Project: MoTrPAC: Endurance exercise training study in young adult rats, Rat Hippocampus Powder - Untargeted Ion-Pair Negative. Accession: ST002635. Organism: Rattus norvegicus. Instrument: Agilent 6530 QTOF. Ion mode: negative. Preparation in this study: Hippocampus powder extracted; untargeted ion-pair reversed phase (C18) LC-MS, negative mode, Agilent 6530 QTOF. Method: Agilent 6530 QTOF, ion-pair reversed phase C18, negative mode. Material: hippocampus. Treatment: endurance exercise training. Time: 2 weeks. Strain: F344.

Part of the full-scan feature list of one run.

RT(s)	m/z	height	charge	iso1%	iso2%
625	303.084	3.1e5	1	13	2
625	955.228	1.0e5	1	41	14
625	651.138	6.9e4	1	27	9
625	977.210	6.2e4	1	39	13
625	285.073	5.3e4	1	15	2
625	325.065	1.9e4	1	16	-
625	999.192	1.8e4	1	43	15
625	645.124	1.2e4	1	33	-
625	971.197	1.1e4	1	54	18
625	993.179	6.9e3	1	53	19
625	832.061	5.6e3	1	24	12
625	403.009	5.2e3	1	28	-
629	788.139	1.5e4	1	30	-
629	766.158	5.8e3	1	36	-
630	687.108	1.7e4	1	34	9
630	810.121	5.7e3	1	25	-
631	462.067	2.7e4	1	20	5
631	925.140	7.9e3	1	42	18
632	484.049	2.1e4	1	17	-
632	947.122	8.3e3	1	34	-
632	852.172	6.2e3	1	48	-
632	969.104	6.0e3	1	33	16
633	691.276	5.8e4	1	44	13
633	408.130	2.2e4	1	24	-
633	345.134	1.2e4	1	30	-
633	713.257	9.4e3	1	38	-
633	795.260	5.3e3	1	34	26
633	445.059	5.2e3	1	43	-
634	430.112	7.1e3	1	25	-
634	427.137	6.3e3	1	30	-
634	61.989	5.2e3	-	-	-
638	579.027	3.0e4	1	19	8
638	601.008	8.2e3	1	17	7
640	686.141	2.4e4	1	30	13
640	708.124	6.7e3	1	31	22
641	146.966	1.3e4	-	-	-
643	806.131	1.3e4	1	30	10
643	991.209	1.2e4	1	46	24
644	784.150	3.4e4	1	36	10
644	1013.191	6.5e3	1	43	19
649	663.113	2.2e4	1	25	8
649	320.062	1.6e4	1	17	-
649	685.096	9.0e3	1	24	12
649	707.077	5.5e3	1	25	-
651	849.040	1.4e4	1	28	10
651	871.021	7.4e3	1	32	10
652	505.988	4.1e4	1	14	5
653	744.083	1.7e4	1	26	6
653	527.970	1.2e4	1	11	7
653	1012.983	8.3e3	1	31	9
653	1034.967	7.9e3	1	32	8
654	1056.946	4.9e3	1	26	9
658	652.046	8.1e3	1	21	11
673	124.984	1.7e4	-	-	-
673	130.944	8.8e3	-	-	-
676	1124.086	6.8e3	1	43	24
677	1071.176	6.2e4	1	41	21
677	1093.156	2.7e4	1	35	21
677	1115.139	1.3e4	1	43	20
677	1137.120	7.8e3	1	45	22
677	1159.103	5.7e3	1	31	28
680	326.193	2.1e4	-	-	-
682	766.107	2.2e5	1	26	11
682	788.089	6.3e4	1	30	11
682	895.048	1.9e4	1	28	20
682	810.071	1.7e4	1	28	11
682	873.066	1.6e4	1	35	12
683	1065.002	8.7e3	1	34	17
683	1149.979	6.0e3	1	28	17
689	808.118	1.3e4	1	31	-
700	212.980	6.6e3	-	-	-
714	402.298	8.7e3	1	27	-
716	399.323	7.0e3	1	38	8
727	980.017	1.9e5	1	23	5
727	955.971	1.5e4	1	19	39
727	1040.038	1.3e4	1	34	-
728	982.991	1.9e5	1	21	4
809	473.217	1.7e4	1	30	-
809	558.326	6.1e3	1	41	-
819	448.173	6.2e3	-	-	-
821	277.180	5.4e3	1	25	-
826	537.343	6.8e3	1	36	-
827	542.334	3.7e5	1	31	6
827	539.359	3.0e5	1	34	7
827	61.989	1.4e5	-	-	-
827	1019.703	1.5e4	1	74	32
827	146.966	1.3e4	-	-	-
827	515.315	7.5e3	1	32	33
828	621.362	6.1e3	1	39	-
828	141.017	5.7e3	-	-	-
828	838.543	5.1e3	1	55	16
835	367.213	5.0e3	-	-	-
836	59.014	6.9e3	-	-	-
836	911.762	4.9e3	-	-	-
838	826.786	4.9e3	-	-	-
842	1081.716	5.1e3	-	-	-
849	470.260	1.2e4	-	-	-
856	654.406	5.6e3	1	46	-
859	826.768	5.2e3	-	-	-
861	470.250	1.5e4	1	31	-
861	981.000	5.6e3	1	43	-
861	911.743	4.8e3	-	-	-
863	529.341	6.0e3	-	-	-
864	265.143	1.1e4	1	11	-
867	297.146	4.1e4	1	19	5
867	561.345	1.5e4	1	31	-
867	382.122	9.3e3	1	21	-
867	467.098	6.9e3	1	24	-
867	637.048	5.6e3	1	35	-
867	552.073	5.6e3	1	34	-
867	722.024	5.5e3	1	26	-
868	807.002	5.2e3	-	-	-
874	326.186	1.3e4	-	-	-
875	808.581	6.7e3	-	-	-
876	736.042	6.5e3	1	22	-
877	146.963	1.0e4	-	-	-
877	651.067	8.8e3	-	-	-
877	481.290	7.1e3	1	37	-
877	905.997	5.7e3	1	21	21
878	311.164	1.3e5	1	20	-
878	396.140	1.8e4	1	20	-
878	481.116	1.0e4	-	-	-
878	566.091	9.2e3	1	21	12
878	623.334	5.2e3	-	-	-
878	645.315	4.8e3	1	52	24
878	821.019	4.8e3	1	32	-
879	979.996	1.9e4	-	-	-
879	643.278	1.4e4	-	-	-
882	481.124	8.1e3	-	-	-
882	393.172	6.7e3	1	30	-
882	821.034	5.2e3	-	-	-
883	544.275	5.5e3	-	-	-
884	555.274	2.1e4	1	42	11
884	326.193	1.7e4	-	-	-
884	643.288	1.6e4	1	32	-
884	808.597	6.8e3	-	-	-
885	619.287	2.4e5	1	33	8
885	704.264	3.9e4	1	31	9
885	701.290	1.8e4	1	38	9
885	531.272	1.5e4	1	33	-
885	789.241	1.4e4	1	38	16
885	959.198	6.4e3	1	35	11
885	1044.176	5.6e3	1	42	-
886	874.219	8.9e3	1	43	14
887	568.266	8.1e4	1	33	7
887	146.966	9.6e3	-	-	-
887	654.247	6.6e3	1	32	-
887	590.249	6.2e3	-	-	-
887	496.310	5.2e3	1	36	-
890	609.224	2.1e4	1	33	-
890	495.113	7.3e3	1	31	-
890	410.215	6.3e3	-	-	-
890	665.060	5.2e3	1	26	-
891	325.167	1.3e5	1	28	6
891	524.251	1.0e5	1	32	6
891	589.358	2.7e4	1	36	11
891	626.313	1.9e4	-	-	-
891	410.140	1.7e4	1	24	10
891	850.424	7.4e3	1	47	21
891	407.166	6.7e3	1	25	-
892	500.252	4.6e4	1	33	6
892	585.225	1.2e4	1	25	8
892	868.472	8.7e3	1	51	19
892	293.164	7.5e3	-	-	-
892	582.252	5.9e3	-	-	-
892	1067.554	5.4e3	1	58	-
892	607.293	5.2e3	-	-	-
892	604.321	5.1e3	-	-	-
892	658.383	4.9e3	-	-	-
894	580.086	5.1e3	-	-	-
896	124.977	1.1e4	-	-	-
896	972.319	1.1e4	1	58	-
896	779.170	7.2e3	1	24	-
896	980.968	5.0e3	-	-	-
898	629.288	2.3e4	1	37	11
898	627.317	8.4e3	-	-	-
898	694.197	8.3e3	-	-	-
899	982.939	1.8e4	1	26	-
902	718.417	2.0e4	-	-	-
902	522.284	1.1e4	1	26	-
903	509.289	4.4e4	1	30	6
903	581.321	5.2e3	-	-	-
904	339.200	4.8e4	1	17	6
904	603.404	9.1e3	1	42	-
904	594.267	8.2e3	1	28	-
905	597.305	2.0e4	1	29	9
905	483.273	9.6e3	1	32	-
906	698.286	7.4e4	1	35	10
906	695.312	6.9e4	1	37	9
906	424.177	7.3e3	-	-	-
906	682.284	4.8e3	-	-	-
909	557.321	1.0e5	1	27	-
909	554.346	7.0e4	1	29	6
909	727.275	1.2e4	-	-	-
909	1052.652	5.7e3	-	-	-
909	1067.185	5.2e3	-	-	-
910	812.253	1.2e4	-	-	-
910	897.230	8.3e3	-	-	-
910	982.207	7.1e3	1	36	13
910	636.350	6.8e3	-	-	-
915	478.294	1.8e4	-	-	-
915	838.269	1.0e4	1	32	11
915	753.292	1.0e4	1	32	12
915	524.319	9.6e3	1	25	-
915	662.365	7.2e3	1	41	-
915	255.233	6.6e3	1	18	-
915	563.272	5.4e3	1	26	-
915	1008.224	5.3e3	1	35	11
916	583.337	1.0e5	1	31	6
916	580.362	7.8e4	1	29	7
916	544.328	1.5e4	1	29	-
916	668.314	1.5e4	1	31	-
916	665.340	7.7e3	-	-	-
916	923.247	7.2e3	1	35	13
916	546.303	5.3e3	-	-	-
916	1104.684	5.1e3	1	65	20
918	452.278	1.6e4	1	28	5
918	1078.669	1.3e4	1	54	19
918	528.310	1.3e4	1	30	14
918	1163.646	5.5e3	1	73	26
919	437.291	1.5e4	1	27	-
920	557.321	2.5e5	1	29	5
920	554.347	2.3e5	1	28	6
920	1052.653	3.9e4	1	52	18
920	636.349	2.1e4	1	30	9
920	639.324	2.0e4	1	29	10
920	1137.631	1.6e4	1	65	23
920	1049.678	1.3e4	1	54	20
921	642.299	2.8e4	1	28	8
921	897.231	1.3e4	1	25	8
921	982.208	7.9e3	1	42	13
921	1067.185	6.2e3	1	36	16
922	146.966	3.2e4	-	-	-
922	812.253	1.8e4	1	32	9
922	727.275	1.2e4	1	35	9
922	550.334	7.7e3	1	26	-
922	281.249	5.3e3	1	17	-
922	1152.163	5.1e3	-	-	-
925	478.294	2.7e4	1	34	-
925	563.273	6.4e3	1	27	-
926	580.362	8.1e4	1	31	7
926	662.365	8.8e3	1	31	22
927	583.337	1.1e5	1	31	7
927	668.315	1.6e4	1	33	9
927	665.341	7.8e3	1	33	20
927	1104.684	6.2e3	1	74	21
928	838.269	1.2e4	1	40	12
928	753.292	9.5e3	1	30	12
928	923.248	9.4e3	1	29	12
928	1008.224	6.8e3	1	42	-
928	1093.201	5.5e3	1	34	-
929	327.233	6.3e4	1	25	4
929	412.211	1.7e4	1	26	-
929	409.236	1.2e4	1	23	-
929	848.582	9.8e3	1	66	18
929	822.570	5.9e3	-	-	-
929	677.455	5.4e3	1	52	-
929	494.215	4.8e3	1	32	-
931	599.321	3.9e4	1	33	7
931	684.298	7.5e3	1	35	-
931	769.277	4.9e3	1	33	-
932	640.347	7.2e3	1	35	-
933	653.454	7.3e3	1	43	-
934	982.991	3.2e5	1	20	4
934	980.017	2.6e5	1	24	4
934	955.971	1.7e4	-	-	-
934	436.284	1.3e4	-	-	-
934	824.583	8.5e3	1	64	17
935	303.233	5.1e5	1	22	3
935	629.455	1.2e5	1	43	11
935	607.473	6.5e4	1	48	11
935	473.283	6.1e4	1	28	6
935	470.214	1.5e4	1	26	7
935	955.676	1.1e4	1	68	26
935	467.239	1.1e4	1	32	6
935	473.188	1.0e4	1	25	-
935	798.565	6.5e3	1	51	17
935	552.217	5.5e3	1	40	-
935	737.488	5.4e3	1	45	17
936	388.211	8.1e4	1	23	4
936	385.236	4.7e4	1	24	5
936	714.433	1.6e4	1	49	17
936	711.458	1.2e4	1	49	14
937	524.300	1.2e4	1	32	9
940	462.299	8.0e4	1	28	5
940	547.277	2.0e4	1	28	-
940	632.255	1.4e4	1	35	-
940	802.211	1.0e4	1	27	7
940	887.188	8.1e3	1	28	11
940	544.301	7.8e3	1	28	-
940	972.165	7.0e3	1	28	-
940	605.456	5.7e3	1	36	-
941	717.232	1.2e4	1	27	10
941	279.233	8.6e3	1	21	-
941	1057.143	4.8e3	1	34	-
949	585.352	1.4e4	-	-	-
951	59.015	5.8e3	-	-	-
958	565.288	9.9e3	1	25	-
958	650.266	5.8e3	1	31	-
959	480.310	3.3e4	1	27	7
959	735.243	5.9e3	1	29	-
961	585.353	1.3e5	1	30	7
961	1010.240	1.2e4	1	30	-
961	664.380	7.1e3	1	43	8
961	1108.715	5.9e3	1	73	23
962	582.378	7.9e4	1	31	7
962	670.330	2.2e4	1	29	7
962	840.285	2.1e4	1	27	9
962	755.308	1.3e4	1	38	11
963	925.263	1.4e4	1	36	13
963	667.356	8.2e3	1	33	14
963	1180.195	7.3e3	1	46	13
964	255.233	1.6e5	1	16	2
964	337.236	2.6e4	1	19	3
964	533.455	2.4e4	1	35	7
964	340.211	2.3e4	1	23	4
964	778.597	2.0e4	1	48	11
964	1095.218	9.2e3	1	37	13
964	419.239	8.0e3	1	26	-
964	422.214	8.0e3	1	27	-
964	615.459	5.3e3	1	46	15
965	511.474	3.3e4	1	32	7
968	611.368	6.2e3	1	39	-
970	559.471	6.7e3	1	31	-
972	281.249	1.5e5	1	19	2
972	331.265	2.2e4	1	33	6
972	563.505	1.8e4	1	43	10
972	585.487	1.8e4	1	44	13
973	366.227	2.8e4	1	17	3
973	363.252	2.6e4	1	23	5
973	448.230	8.3e3	1	32	-
973	445.255	7.4e3	1	36	-
973	635.502	5.9e3	1	51	-
974	1081.719	7.7e3	1	12	-
977	1166.696	8.2e3	1	12	-
979	464.315	1.6e4	1	26	-
981	911.764	7.4e3	-	-	-
982	996.742	7.4e3	-	-	-
987	470.261	6.5e3	1	39	17
992	1062.020	7.3e3	2	110	-
993	978.595	2.5e4	1	62	20
993	915.598	1.6e4	1	70	20
1016	819.553	4.8e3	-	-	-
1021	453.220	4.8e3	1	35	-
1022	283.265	1.9e5	1	19	3
1022	589.518	3.7e4	1	39	12
1022	365.268	3.6e4	1	24	4
1022	368.242	3.6e4	1	21	5
1022	567.536	3.6e4	1	40	11
1022	951.897	1.8e4	1	76	39
1022	985.832	1.3e4	1	75	25
1022	671.521	8.0e3	1	43	18
1022	674.496	5.9e3	1	43	-
1023	450.245	1.2e4	1	34	-
1023	447.271	1.1e4	1	25	-
1027	916.473	1.0e4	2	126	-
1028	309.280	6.5e3	1	33	-
1031	1074.018	1.1e4	2	105	-
1031	1084.033	7.5e3	2	119	-
1032	1063.028	2.5e4	2	111	-
